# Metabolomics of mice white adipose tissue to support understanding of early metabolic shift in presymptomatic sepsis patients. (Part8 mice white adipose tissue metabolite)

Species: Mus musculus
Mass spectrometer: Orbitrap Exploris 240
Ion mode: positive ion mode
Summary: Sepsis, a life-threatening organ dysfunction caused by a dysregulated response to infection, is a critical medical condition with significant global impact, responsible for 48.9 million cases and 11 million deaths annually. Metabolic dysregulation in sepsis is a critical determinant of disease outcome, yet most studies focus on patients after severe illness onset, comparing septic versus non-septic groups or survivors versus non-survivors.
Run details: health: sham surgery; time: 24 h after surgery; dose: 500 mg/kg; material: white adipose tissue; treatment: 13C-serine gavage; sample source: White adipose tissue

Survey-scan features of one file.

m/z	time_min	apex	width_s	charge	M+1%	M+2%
372.202	6.56	4.3e5	3	-	-	-
253.164	6.56	2.9e5	3	-	-	-
195.088	6.56	1.9e5	3	-	-	-
213.073	6.56	1.0e5	3	-	-	-
197.081	6.56	8.4e4	3	-	-	-
504.265	6.57	1.4e5	3	-	-	-
302.196	6.57	8.0e4	3	-	-	-
125.060	6.57	5.9e4	15	-	-	-
223.154	6.58	2.9e5	5	-	-	-
415.254	6.58	1.3e5	3	-	-	-
349.217	6.58	1.0e5	3	-	-	-
491.796	6.58	5.3e4	3	-	-	-
239.126	6.58	5.2e4	8	-	-	-
772.547	6.59	1.6e5	3	-	-	-
772.325	6.59	1.2e5	4	3	143	-
868.990	6.59	1.1e5	3	-	-	-
868.865	6.59	9.2e4	3	-	-	-
869.116	6.59	8.8e4	2	-	-	-
432.783	6.59	6.5e4	3	-	-	-
372.223	6.60	2.2e5	3	-	-	-
772.437	6.60	1.5e5	3	-	-	-
177.091	6.60	1.0e5	3	-	-	-
772.772	6.60	8.7e4	3	-	-	-
230.175	6.60	7.5e4	3	-	-	-
868.741	6.60	6.0e4	3	-	-	-
155.118	6.60	5.0e4	8	-	-	-
490.286	6.61	4.4e5	3	1	24	-
497.480	6.61	3.4e5	3	2	76	-
225.160	6.61	2.7e5	3	-	-	-
782.107	6.61	1.8e5	4	-	-	-
782.218	6.61	1.5e5	3	-	-	-
879.869	6.61	9.8e4	3	-	-	-
783.773	6.61	8.8e4	3	-	-	-
781.994	6.61	8.5e4	3	3	131	-
774.104	6.61	8.1e4	7	-	-	-
774.218	6.61	6.7e4	4	-	-	-
245.137	6.61	5.2e4	5	-	-	-
228.232	6.61	5.0e4	66	-	-	-
187.096	6.62	3.0e5	5	-	-	-
183.100	6.62	1.8e5	4	-	-	-
111.080	6.62	1.3e5	12	-	-	-
363.249	6.62	9.4e4	3	-	-	-
773.994	6.62	9.1e4	3	-	-	-
204.123	6.62	8.9e4	3	-	-	-
209.078	6.62	8.1e4	4	-	-	-
236.072	6.62	7.4e4	50	-	-	-
151.075	6.62	7.3e4	3	-	-	-
168.066	6.62	6.3e4	3	-	-	-
394.754	6.62	6.0e4	3	-	-	-
462.291	6.64	1.4e5	2	-	-	-
314.175	6.64	1.0e5	7	-	-	-
548.292	6.64	9.5e4	3	-	-	-
130.963	6.64	8.9e4	67	-	-	-
197.117	6.64	6.1e4	4	-	-	-
334.222	6.65	3.7e5	3	-	-	-
262.165	6.65	3.3e5	2	-	-	-
278.888	6.65	7.8e4	76	-	-	-
212.118	6.66	2.4e5	3	-	-	-
350.253	6.66	1.6e5	3	-	-	-
773.882	6.66	1.3e5	3	-	-	-
680.574	6.67	5.3e5	3	-	-	-
222.085	6.67	4.6e5	3	-	-	-
127.013	6.67	4.0e5	3	-	-	-
681.176	6.67	3.8e5	3	-	-	-
267.180	6.67	3.5e5	7	-	-	-
181.059	6.67	3.3e5	3	-	-	-
198.160	6.67	3.1e5	3	-	-	-
203.086	6.67	2.8e5	3	-	-	-
354.285	6.67	1.9e5	185	-	-	-
160.133	6.67	1.9e5	3	-	-	-
130.086	6.67	1.7e5	100	-	-	-
681.375	6.67	1.3e5	4	-	-	-
213.160	6.67	1.1e5	19	-	-	-
253.068	6.67	9.4e4	9	-	-	-
99.080	6.67	9.3e4	19	-	-	-
123.092	6.67	7.8e4	20	-	-	-
159.982	6.67	7.6e4	23	-	-	-
144.102	6.67	6.6e4	14	-	-	-
680.775	6.68	5.6e5	3	-	-	-
534.312	6.68	5.2e5	3	-	-	-
680.976	6.68	4.9e5	3	-	-	-
483.646	6.68	4.2e5	6	3	75	-
260.081	6.68	2.9e5	3	-	-	-
829.210	6.68	2.5e5	3	-	-	-
828.959	6.68	2.3e5	3	-	-	-
724.967	6.68	2.1e5	5	2	106	-
253.116	6.68	1.8e5	3	-	-	-
136.022	6.68	1.4e5	351	-	-	-
663.569	6.68	1.3e5	2	-	-	-
83.085	6.68	1.3e5	15	-	-	-
217.068	6.68	1.2e5	4	-	-	-
419.316	6.68	1.0e5	155	-	-	-
382.837	6.68	9.2e4	28	-	-	-
333.300	6.68	8.9e4	83	-	-	-
101.096	6.68	7.7e4	43	-	-	-
148.097	6.68	7.5e4	171	-	-	-
199.126	6.69	1.9e5	16	-	-	-
186.112	6.69	1.7e5	4	-	-	-
208.133	6.69	1.3e5	4	-	-	-
100.112	6.69	1.3e5	156	-	-	-
